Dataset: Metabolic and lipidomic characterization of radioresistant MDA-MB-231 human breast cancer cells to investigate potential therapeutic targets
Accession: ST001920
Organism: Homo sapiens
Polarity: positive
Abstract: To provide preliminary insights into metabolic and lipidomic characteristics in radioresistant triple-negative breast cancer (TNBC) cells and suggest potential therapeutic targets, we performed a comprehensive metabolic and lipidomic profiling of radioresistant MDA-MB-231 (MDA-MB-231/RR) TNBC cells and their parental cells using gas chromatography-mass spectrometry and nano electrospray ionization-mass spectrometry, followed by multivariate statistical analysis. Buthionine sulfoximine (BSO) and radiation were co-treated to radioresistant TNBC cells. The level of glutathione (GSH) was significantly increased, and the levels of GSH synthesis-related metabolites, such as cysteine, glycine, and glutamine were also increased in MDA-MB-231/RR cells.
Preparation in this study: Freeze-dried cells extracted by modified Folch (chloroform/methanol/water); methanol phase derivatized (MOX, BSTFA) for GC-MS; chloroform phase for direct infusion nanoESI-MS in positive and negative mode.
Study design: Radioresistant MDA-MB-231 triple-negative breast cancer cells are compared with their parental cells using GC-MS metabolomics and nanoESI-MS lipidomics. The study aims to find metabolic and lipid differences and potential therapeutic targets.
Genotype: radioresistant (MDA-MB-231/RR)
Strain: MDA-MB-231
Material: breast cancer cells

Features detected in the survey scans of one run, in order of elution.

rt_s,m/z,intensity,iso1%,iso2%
94,746.4,3.1e4,-,-
94,834.0,3.0e4,-,-
94,616.9,2.3e4,-,-
94,960.1,2.1e4,-,-
94,734.6,2.7e4,-,-
94,795.7,2.5e4,-,-
94,1008.5,2.1e4,-,-
94,686.1,2.9e4,-,-
94,797.5,2.7e4,-,-
94,639.4,2.5e4,-,-
94,986.4,2.5e4,-,-
94,631.2,2.1e4,-,-
94,613.7,2.0e4,-,-
94,600.0,2.0e4,-,-
94,685.1,2.9e4,-,-
94,1035.4,2.7e4,-,-
94,685.0,2.6e4,-,-
94,772.6,2.2e4,-,-
94,734.4,3.3e4,-,-
94,613.0,3.1e4,-,-
94,718.7,2.5e4,-,-
94,811.6,2.4e4,68,-
94,566.9,2.4e4,-,-
94,600.8,2.3e4,-,-
94,703.1,2.0e4,-,-
94,773.8,2.0e4,-,-
94,576.3,3.9e4,-,-
94,782.2,2.3e4,-,-
95,1056.1,2.2e4,-,-
95,1038.3,2.0e4,91,-
95,785.2,3.6e4,-,-
95,1033.3,3.0e4,87,-
95,795.3,2.3e4,-,-
95,766.4,2.2e4,-,-
95,799.6,3.2e4,-,-
95,584.6,3.2e4,-,-
95,826.0,2.5e4,-,-
95,1168.3,2.0e4,-,-
95,658.1,2.0e4,-,-
95,732.7,3.3e4,-,-
